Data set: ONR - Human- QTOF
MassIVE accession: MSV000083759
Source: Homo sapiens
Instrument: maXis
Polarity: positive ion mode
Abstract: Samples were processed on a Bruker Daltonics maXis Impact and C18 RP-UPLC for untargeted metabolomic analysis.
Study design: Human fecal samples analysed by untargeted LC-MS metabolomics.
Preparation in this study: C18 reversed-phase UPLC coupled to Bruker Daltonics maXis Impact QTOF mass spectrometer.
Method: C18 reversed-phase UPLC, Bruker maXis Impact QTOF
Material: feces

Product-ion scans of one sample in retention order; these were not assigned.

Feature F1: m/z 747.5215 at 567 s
747.5250 (100); 184.0735 (81); 745.5285 (10); 605.5464 (8); 745.4745 (7); 744.4968 (5); 265.1064 (5); 745.4059 (5); 216.9239 (5)

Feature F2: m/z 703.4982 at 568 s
703.4952 (100); 339.2885 (10); 313.2763 (10); 701.4282 (10); 701.5037 (9); 700.4705 (8); 401.2283 (8); 699.9662 (8); 251.1246 (8); 184.0691 (5)

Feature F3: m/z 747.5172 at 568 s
747.5267 (100); 184.0728 (65); 745.5062 (11); 387.2454 (11); 745.4622 (10); 466.3052 (9); 605.5452 (9); 603.5361 (7); 604.5515 (7); 606.5510 (6); 361.2681 (6); 126.0205 (6); 607.5906 (5)

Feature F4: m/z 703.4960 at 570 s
703.5002 (100); 699.9681 (13); 184.0726 (10); 700.4650 (9); 701.4462 (8); 313.2775 (6); 387.2446 (5); 401.2262 (5)

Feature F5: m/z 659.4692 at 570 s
659.4700 (100); 657.4393 (7); 387.2404 (6); 656.6257 (5); 184.8887 (4); 213.1115 (3); 136.0606 (3)

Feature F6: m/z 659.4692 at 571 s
659.4725 (100); 184.8866 (8); 656.4507 (6); 657.4245 (5); 181.0835 (4); 387.2546 (4); 657.4749 (4); 123.0791 (4); 216.9237 (4)

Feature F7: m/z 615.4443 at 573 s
615.4418 (100); 425.3419 (20); 329.2407 (17); 612.5968 (14); 540.0073 (9); 123.0441 (9); 137.0596 (8); 613.5855 (7); 427.3541 (7); 312.3256 (6); 311.2959 (6); 284.2970 (6); 251.1256 (6); 267.1213 (5)

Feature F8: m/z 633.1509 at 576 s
633.1495 (100); 355.0696 (5); 357.0740 (4); 356.0721 (4); 631.4488 (4); 225.0564 (3); 373.1013 (3); 281.0545 (3); 301.0573 (3); 343.0092 (2); 223.0662 (2); 299.0610 (2); 265.1024 (2); 631.5249 (2)

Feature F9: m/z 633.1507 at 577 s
633.1519 (100); 357.0682 (8); 631.4197 (5); 355.0714 (5); 223.0664 (4); 235.1277 (3); 305.1753 (3); 356.0681 (3); 288.0119 (3); 149.0441 (2); 631.5458 (2); 195.1025 (2); 359.0473 (2); 358.0695 (2)

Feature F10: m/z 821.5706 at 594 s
184.0728 (100); 821.5745 (13); 185.0748 (13); 763.5576 (10); 764.5943 (7); 633.5826 (7); 634.5823 (6); 186.0783 (6); 86.0965 (5); 640.6151 (5); 818.6498 (4); 819.5417 (4); 817.6963 (3); 818.7363 (3)

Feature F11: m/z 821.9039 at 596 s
184.0733 (100); 821.9106 (53); 185.0768 (23); 633.5874 (10); 764.5758 (9); 763.5602 (8); 640.5926 (8); 818.5979 (5); 617.5798 (5); 186.0785 (5); 146.9795 (4); 174.9542 (4); 818.6476 (4); 641.6303 (4)

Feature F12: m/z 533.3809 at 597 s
533.3811 (100); 531.3721 (20); 531.4326 (13); 282.2833 (11); 531.5594 (8); 184.8925 (7); 195.1018 (5); 531.4798 (5); 346.7865 (4)

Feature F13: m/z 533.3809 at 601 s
533.3808 (100); 531.3910 (11); 282.2790 (7); 123.0415 (6); 184.8889 (6); 531.3196 (4); 158.9669 (4); 530.4260 (4)

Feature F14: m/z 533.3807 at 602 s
533.3842 (100); 282.2797 (11); 531.3782 (10); 531.5252 (6); 184.8854 (5); 531.5616 (5); 123.0396 (4); 158.9642 (4); 284.8145 (4); 299.3027 (4)

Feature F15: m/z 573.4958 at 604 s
573.4980 (100); 571.4634 (10); 137.0558 (9); 571.4236 (8); 184.8913 (8); 123.0424 (8); 346.7859 (7); 135.0014 (6)

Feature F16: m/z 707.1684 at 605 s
707.1689 (100); 355.0715 (5); 313.2732 (4); 357.0677 (3); 282.0577 (3); 287.0134 (3); 705.4957 (2); 358.0636 (2); 184.0741 (2); 299.0738 (2); 356.0729 (2); 314.2778 (2); 281.0489 (2); 447.1190 (1)

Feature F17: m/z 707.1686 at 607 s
707.1684 (100); 357.0670 (5); 355.0692 (4); 431.0851 (3); 223.0630 (3); 356.0725 (3); 313.2751 (2); 703.5162 (2); 705.5095 (2); 299.0706 (2); 224.0631 (2); 225.0480 (2); 73.0487 (2); 341.0194 (2)

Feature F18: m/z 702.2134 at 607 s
355.0697 (100); 359.0267 (48); 371.1001 (32); 299.0598 (29); 223.0644 (25); 356.0750 (24); 285.0060 (24); 341.0162 (22); 429.0912 (17); 281.0531 (17); 167.0558 (16); 297.0833 (15); 357.0730 (13); 286.0059 (13)

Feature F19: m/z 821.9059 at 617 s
821.9093 (100); 184.0724 (61); 185.0780 (12); 763.5509 (9); 819.5507 (9); 764.5912 (8); 186.0773 (6); 342.7712 (6); 633.5753 (5); 640.6098 (5); 634.6037 (5); 641.6103 (5); 819.9298 (5); 86.0972 (4)

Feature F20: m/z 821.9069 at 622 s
821.9056 (100); 184.0727 (48); 123.0406 (6); 173.1536 (5); 819.6030 (5); 818.5871 (5); 763.5681 (4); 764.5856 (4); 342.7799 (4); 818.6565 (4); 140.0695 (4)

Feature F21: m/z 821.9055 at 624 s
821.9091 (100); 184.0724 (41); 237.1089 (8); 763.5765 (7); 403.1940 (6); 633.5810 (6); 223.0936 (5); 284.8182 (5); 819.8033 (4); 819.5405 (4); 186.0797 (4); 221.1216 (4); 640.5999 (4); 764.5660 (4)

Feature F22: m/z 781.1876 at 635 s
781.1882 (100); 355.0681 (10); 357.0675 (7); 356.0719 (6); 301.0572 (5); 359.0265 (4); 223.0657 (3); 371.1142 (3); 299.0591 (3); 339.2911 (3); 300.0586 (3); 431.0864 (3); 342.0128 (3); 361.0272 (3)

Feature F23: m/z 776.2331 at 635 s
355.0700 (100); 184.0713 (47); 356.0689 (37); 488.2818 (33); 223.0639 (32); 299.0614 (29); 359.0273 (28); 371.1024 (24); 429.0885 (23); 372.1058 (19); 357.0692 (19); 281.0508 (17); 285.0114 (16); 297.0809 (13)

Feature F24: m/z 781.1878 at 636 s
781.1870 (100); 357.0659 (9); 355.0740 (8); 339.2920 (6); 356.0728 (4); 360.0309 (4); 299.0630 (4); 223.0619 (4); 372.1007 (3); 285.0074 (3); 184.0746 (3); 371.1072 (3); 358.0670 (3); 225.0616 (3)

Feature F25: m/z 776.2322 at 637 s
355.0691 (100); 184.0724 (82); 359.0293 (46); 299.0642 (40); 488.2805 (40); 371.1004 (36); 356.0678 (29); 223.0631 (27); 148.0040 (25); 429.0888 (25); 285.0081 (24); 281.0498 (23); 357.0643 (20); 341.0209 (19)

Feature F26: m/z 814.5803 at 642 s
184.0726 (100); 339.2910 (36); 115.1112 (14); 173.1550 (10); 340.2941 (9); 123.0403 (7); 214.1517 (6); 185.1343 (6); 197.0787 (5); 243.1745 (5); 231.1955 (5); 671.6473 (5); 628.6022 (4); 466.3148 (4)

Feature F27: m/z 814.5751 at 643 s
184.0728 (100); 173.1535 (40); 339.2874 (38); 214.1519 (15); 340.2900 (12); 231.1974 (12); 115.1096 (10); 123.0408 (9); 117.0911 (9); 197.0755 (8); 243.1756 (8); 474.3728 (8); 485.3469 (8); 671.6357 (8)

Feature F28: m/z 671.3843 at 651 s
671.3809 (100); 669.4480 (18); 669.3311 (11); 669.7061 (11); 195.0988 (10); 123.0407 (10); 337.1307 (9); 107.9680 (8); 613.5488 (8); 197.0847 (8); 284.8175 (7); 209.0809 (7); 325.1568 (6); 193.0785 (6)

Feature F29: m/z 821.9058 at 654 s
821.9067 (100); 173.1540 (3); 123.0406 (3); 185.1317 (2); 184.0699 (2); 209.0751 (2); 485.2470 (2); 281.1000 (2); 819.3025 (1)

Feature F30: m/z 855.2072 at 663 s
855.2075 (100); 355.0682 (29); 356.0717 (24); 357.0716 (21); 429.0852 (12); 299.0649 (11); 359.0308 (11); 224.0671 (10); 373.0998 (9); 372.1029 (9); 361.0309 (9); 281.0507 (8); 371.1015 (7); 300.0591 (7)

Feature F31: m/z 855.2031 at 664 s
855.2064 (100); 355.0688 (34); 356.0773 (18); 299.0625 (18); 357.0665 (18); 359.0295 (12); 429.0863 (9); 371.0995 (9); 373.0998 (9); 372.1036 (7); 300.0601 (7); 430.0938 (7); 431.0892 (7); 285.0099 (7)

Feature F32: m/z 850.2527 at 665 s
355.0708 (100); 356.0725 (37); 299.0611 (37); 359.0286 (33); 223.0637 (28); 371.1000 (27); 357.0686 (24); 285.0115 (22); 429.0887 (22); 430.0873 (15); 373.0957 (15); 281.0517 (14); 445.1266 (14); 341.0166 (13)

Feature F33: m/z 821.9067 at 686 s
821.9062 (100); 123.0451 (1); 253.1057 (1); 158.9616 (1); 137.0567 (1); 819.5268 (1); 214.1550 (1); 381.1807 (1); 785.5296 (1); 243.1750 (1)

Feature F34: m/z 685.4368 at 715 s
685.4367 (100); 683.4364 (1)

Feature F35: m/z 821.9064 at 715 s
821.9062 (100); 685.4321 (5); 686.4344 (2); 237.1115 (2); 819.5568 (1); 819.3144 (1); 123.0437 (1); 818.5366 (1); 226.9494 (1)

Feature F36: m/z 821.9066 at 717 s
821.9066 (100); 685.4315 (4); 686.4341 (3); 818.7379 (2); 819.5551 (1); 209.0800 (1); 819.9751 (1); 818.3467 (1); 197.0816 (1); 461.3290 (1); 185.1338 (1)

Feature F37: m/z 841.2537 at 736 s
841.2540 (100); 821.5745 (21); 822.2407 (19); 821.9167 (18); 839.5517 (7); 823.2543 (6); 381.1525 (6); 822.5878 (6)

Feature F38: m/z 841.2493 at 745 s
841.2523 (100); 821.5778 (13); 822.2322 (12); 821.9008 (8); 822.5801 (7); 247.0562 (6); 226.9543 (5); 837.8706 (5); 309.1329 (5); 605.4256 (4)

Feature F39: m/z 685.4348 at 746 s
685.4351 (100); 683.4517 (7); 197.0776 (6); 313.1554 (6); 123.0402 (5); 137.0561 (5); 237.1116 (5); 195.0970 (4); 226.9531 (4); 158.9643 (4); 181.0817 (4); 255.1199 (4); 205.1172 (3); 365.1552 (3)

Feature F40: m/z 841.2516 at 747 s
841.2513 (100); 821.9068 (18); 821.5767 (8); 822.2388 (6); 226.9496 (5); 294.9400 (4)

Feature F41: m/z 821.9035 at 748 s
821.9050 (100); 819.5574 (4); 819.2979 (3); 226.9523 (2); 820.0468 (2); 311.1498 (2); 818.7457 (2); 193.0831 (2); 207.0995 (2); 255.1225 (2); 809.3257 (2); 214.1533 (2); 181.0823 (2); 819.0535 (2)

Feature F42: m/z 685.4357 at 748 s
685.4335 (100); 683.4406 (12); 226.9522 (11); 197.0796 (7); 683.6157 (6); 281.1324 (6); 90.9774 (5); 179.0661 (5); 123.0435 (5); 181.0835 (4); 223.0888 (4); 369.1868 (4); 683.3608 (4); 213.0083 (4)

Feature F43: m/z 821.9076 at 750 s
821.9065 (100); 819.5715 (4); 123.0393 (2); 818.5483 (2); 819.0358 (2)

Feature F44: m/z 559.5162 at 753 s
559.5182 (100); 237.1108 (8); 123.0415 (6); 90.9769 (5); 209.0766 (4); 181.0813 (4); 158.9628 (4); 223.0924 (4); 147.0037 (4); 311.1523 (4); 255.1199 (4); 293.1331 (4); 175.0318 (4); 129.9878 (4)

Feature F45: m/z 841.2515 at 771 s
841.2526 (100); 226.9521 (5); 821.9055 (5); 822.2433 (4); 805.7475 (2); 381.1837 (2); 351.1731 (2)

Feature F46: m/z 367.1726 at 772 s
181.0832 (100); 237.1084 (94); 193.0850 (92); 162.9982 (76); 365.1920 (70); 183.0590 (56); 223.0900 (52); 165.0522 (51); 221.1140 (46); 209.0812 (43); 307.1502 (42); 279.1606 (39); 179.1040 (39); 161.0175 (38)

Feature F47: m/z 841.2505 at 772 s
841.2530 (100); 137.0543 (3); 821.9099 (3); 822.2442 (3); 821.5834 (2); 836.5637 (2); 123.0425 (2); 216.9198 (2); 226.9525 (2); 839.3530 (2); 337.1615 (2)

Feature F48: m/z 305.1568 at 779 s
305.1566 (100); 303.1426 (11); 167.9903 (8); 91.0541 (4)

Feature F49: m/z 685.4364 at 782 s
685.4337 (100); 683.4339 (22); 226.9503 (16); 158.9636 (12); 181.0841 (10); 123.0394 (9); 209.0777 (9); 243.9391 (9); 683.3539 (9); 237.1101 (8); 251.1227 (7); 191.0281 (7); 162.9989 (6); 179.0697 (6)

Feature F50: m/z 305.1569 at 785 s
305.1562 (100); 303.1431 (14); 80.9487 (3); 132.9874 (2)

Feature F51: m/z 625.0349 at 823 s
622.0286 (100); 623.0318 (18); 540.0068 (11); 477.9895 (4); 558.0164 (4); 475.9930 (2); 393.9698 (2); 455.9861 (2)

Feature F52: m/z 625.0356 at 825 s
622.0289 (100); 623.0322 (18); 540.0070 (12); 477.9894 (4); 558.0167 (4); 475.9928 (2); 455.9879 (2); 393.9698 (2)
